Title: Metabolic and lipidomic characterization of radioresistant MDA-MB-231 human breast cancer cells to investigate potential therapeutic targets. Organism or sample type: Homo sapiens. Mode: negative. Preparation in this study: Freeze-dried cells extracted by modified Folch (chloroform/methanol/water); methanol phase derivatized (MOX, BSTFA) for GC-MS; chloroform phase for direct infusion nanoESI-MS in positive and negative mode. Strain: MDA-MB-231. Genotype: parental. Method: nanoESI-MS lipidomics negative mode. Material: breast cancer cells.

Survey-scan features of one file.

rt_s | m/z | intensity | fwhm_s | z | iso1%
40 | 591.6 | 2.2e3 | 5 | - | -
40 | 1063.0 | 1.9e3 | 3 | - | -
40 | 1036.7 | 1.9e3 | 5 | - | -
40 | 863.7 | 4.7e3 | 5 | - | -
40 | 615.0 | 2.6e3 | 11 | - | -
40 | 549.9 | 2.3e3 | 2 | - | -
40 | 792.5 | 2.3e3 | 6 | - | -
40 | 746.5 | 2.0e3 | 5 | - | -
40 | 638.1 | 2.0e3 | 11 | - | -
40 | 764.5 | 1.9e3 | 6 | - | -
40 | 861.6 | 3.1e3 | 4 | - | -
40 | 805.4 | 2.9e3 | 5 | - | -
40 | 509.7 | 2.1e3 | 3 | - | -
40 | 1038.3 | 2.1e3 | 11 | - | -
40 | 811.5 | 1.9e3 | 6 | - | -
40 | 616.0 | 4.7e3 | 7 | - | -
40 | 787.9 | 4.7e3 | 1 | - | -
40 | 837.5 | 2.5e3 | 8 | - | -
40 | 632.9 | 2.2e3 | 2 | - | -
40 | 865.6 | 1.9e3 | 10 | 1 | 68
40 | 832.9 | 1.8e3 | 5 | - | -
40 | 593.3 | 3.6e3 | 11 | - | -
40 | 785.1 | 2.9e3 | 1 | - | -
40 | 618.0 | 2.9e3 | 3 | - | -
40 | 888.6 | 2.8e3 | 7 | - | -
40 | 595.7 | 2.6e3 | 2 | - | -
40 | 749.6 | 2.3e3 | 2 | - | -
40 | 1041.7 | 2.2e3 | 7 | - | -
40 | 621.1 | 1.9e3 | 4 | - | -
40 | 790.2 | 2.8e3 | 2 | - | -
40 | 1088.4 | 2.0e3 | 8 | - | -
40 | 859.5 | 1.9e3 | 5 | - | -
40 | 616.2 | 4.9e3 | 3 | - | -
40 | 612.1 | 4.6e3 | 12 | - | -
40 | 886.6 | 4.4e3 | 2 | - | -
40 | 557.2 | 2.9e3 | 2 | - | -
40 | 1012.8 | 1.9e3 | 4 | - | -
40 | 1061.4 | 1.9e3 | 2 | - | -
40 | 622.3 | 1.9e3 | 3 | - | -
40 | 578.1 | 4.5e3 | 8 | - | -
40 | 808.6 | 3.9e3 | 6 | - | -
40 | 577.5 | 2.5e3 | 1 | - | -
40 | 1065.5 | 2.5e3 | 12 | - | -
40 | 773.7 | 2.4e3 | 3 | - | -
40 | 1067.0 | 2.0e3 | 11 | - | -
40 | 648.9 | 1.9e3 | 8 | - | -
40 | 553.1 | 1.8e3 | 13 | - | -
41 | 582.3 | 4.9e3 | 10 | - | -
41 | 883.5 | 2.4e3 | 4 | - | -
41 | 872.6 | 1.9e3 | 3 | - | -
41 | 625.0 | 1.8e3 | 4 | - | -
41 | 558.2 | 4.0e3 | 6 | - | -
41 | 834.5 | 3.0e3 | 6 | - | -
41 | 750.6 | 2.6e3 | 5 | - | -
41 | 592.9 | 2.6e3 | 8 | - | -
41 | 721.5 | 2.0e3 | 13 | - | -
41 | 550.2 | 3.2e3 | 12 | - | -
41 | 590.4 | 3.0e3 | 2 | - | -
41 | 864.7 | 2.8e3 | 5 | - | -
41 | 597.0 | 2.7e3 | 4 | - | -
41 | 816.6 | 2.6e3 | 4 | - | -
41 | 1013.6 | 2.0e3 | 10 | - | -
41 | 1068.6 | 2.0e3 | 4 | 1 | 71
41 | 830.7 | 1.9e3 | 5 | - | -
41 | 844.5 | 1.9e3 | 8 | 1 | 77
41 | 608.9 | 4.9e3 | 2 | - | -
41 | 761.4 | 4.7e3 | 15 | - | -
41 | 534.5 | 4.5e3 | 2 | - | -
41 | 748.7 | 3.7e3 | 3 | - | -
41 | 540.2 | 3.5e3 | 8 | - | -
41 | 776.6 | 2.8e3 | 9 | 1 | 77
41 | 512.3 | 2.3e3 | 1 | - | -
41 | 831.4 | 2.3e3 | 4 | - | -
41 | 831.9 | 2.2e3 | 9 | - | -
41 | 766.6 | 2.2e3 | 3 | - | -
41 | 1062.5 | 2.2e3 | 11 | - | -
41 | 644.0 | 2.1e3 | 5 | - | -
41 | 568.9 | 2.0e3 | 3 | - | -
41 | 716.5 | 1.9e3 | 12 | - | -
41 | 758.2 | 3.6e3 | 8 | - | -
41 | 718.6 | 3.1e3 | 6 | - | -
41 | 624.2 | 2.2e3 | 14 | - | -
41 | 842.3 | 2.1e3 | 2 | - | -
41 | 804.4 | 2.1e3 | 10 | - | -
41 | 862.7 | 1.9e3 | 7 | - | -
41 | 656.2 | 2.3e3 | 11 | - | -
41 | 722.6 | 2.1e3 | 5 | - | -
41 | 784.5 | 2.1e3 | 2 | - | -
41 | 1064.4 | 2.0e3 | 6 | - | -
41 | 617.1 | 3.4e3 | 12 | - | -
41 | 510.4 | 3.0e3 | 7 | - | -
41 | 557.7 | 2.5e3 | 4 | - | -
41 | 1038.5 | 2.2e3 | 21 | - | -
41 | 578.8 | 2.1e3 | 1 | - | -
41 | 636.3 | 2.1e3 | 15 | - | -
41 | 1041.6 | 2.1e3 | 6 | - | -
41 | 774.7 | 2.1e3 | 1 | - | -
41 | 808.1 | 4.4e3 | 10 | - | -
41 | 567.9 | 3.9e3 | 2 | - | -
41 | 861.6 | 3.2e3 | 2 | - | -
